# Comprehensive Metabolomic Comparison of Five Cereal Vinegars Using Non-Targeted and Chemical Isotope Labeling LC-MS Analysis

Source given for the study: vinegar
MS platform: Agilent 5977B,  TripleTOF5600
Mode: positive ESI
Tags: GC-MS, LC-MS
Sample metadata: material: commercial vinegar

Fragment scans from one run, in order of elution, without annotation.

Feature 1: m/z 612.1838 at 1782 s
Large (33-100%): m/z 612.1758; 223.0791; 356.0664; 221.0850; 283.0596; 267.0059; 402.9861; 268.9977
Medium (8-33%): m/z 282.0471; 357.0779; 357.0601; 355.0615; 357.0973; 268.9859; 250.9670
Small (0-8%): m/z 281.0500; 268.0102

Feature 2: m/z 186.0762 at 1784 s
Large (33-100%): m/z 84.9584; 56.9465; 85.0340; 168.0910
Medium (8-33%): m/z 99.9632; 97.9703; 97.9777; 84.0782; 84.0433; 71.9526
Small (0-8%): m/z 55.9371; 55.0531

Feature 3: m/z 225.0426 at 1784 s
Large (33-100%): m/z 209.0244; 192.9964
Medium (8-33%): m/z 120.0061; 193.0067; 191.0100; 211.0144; 166.0589; 164.9710; 162.9520
Small (0-8%): m/z 150.9493; 73.0485; 134.9202

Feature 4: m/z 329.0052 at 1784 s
Large (33-100%): m/z 98.9841
Medium (8-33%): m/z 80.9715
Small (0-8%): m/z 174.9995; 174.9819; 176.9854

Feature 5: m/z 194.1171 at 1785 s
Large (33-100%): m/z 135.0450; 107.0490; 194.1154; 77.0402
Small (0-8%): m/z 53.0402; 58.0669; 178.0639; 55.9363; 79.0558; 58.0717; 57.0751

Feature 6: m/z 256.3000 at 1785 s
Large (33-100%): m/z 140.9199; 182.0882; 84.9602
Medium (8-33%): m/z 89.0615; 60.0852

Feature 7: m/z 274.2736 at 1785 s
Large (33-100%): m/z 274.2725; 201.0460
Medium (8-33%): m/z 256.2687; 88.0761; 77.0408
Small (0-8%): m/z 173.0509; 70.0712; 51.0245; 129.0715; 230.2417

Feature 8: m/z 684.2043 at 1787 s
Large (33-100%): m/z 341.0201; 266.9966; 355.0710; 429.0766; 207.0311; 281.0495
Medium (8-33%): m/z 221.0928; 401.0064; 429.0979
Small (0-8%): m/z 223.0609; 147.0665; 73.0496; 400.9711

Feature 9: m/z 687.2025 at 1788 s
Large (33-100%): m/z 344.0118; 268.9950; 342.0205; 357.0696; 431.0856; 430.0770; 341.0151; 356.0743
Medium (8-33%): m/z 283.0564; 282.0625; 432.0897; 209.0316

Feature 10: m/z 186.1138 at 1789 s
Large (33-100%): m/z 84.9600
Medium (8-33%): m/z 141.9551; 56.9642; 168.0984; 97.9714
Small (0-8%): m/z 56.9434

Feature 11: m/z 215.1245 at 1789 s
Large (33-100%): m/z 215.1207
Medium (8-33%): m/z 140.9145
Small (0-8%): m/z 55.0568; 180.0704

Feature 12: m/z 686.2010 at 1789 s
Large (33-100%): m/z 343.0162; 431.0800; 429.0942; 341.0237; 430.0951; 342.0155
Medium (8-33%): m/z 356.0726; 73.0513; 355.0745; 431.1005; 341.0084; 222.0921; 357.0698
Small (0-8%): m/z 296.1021
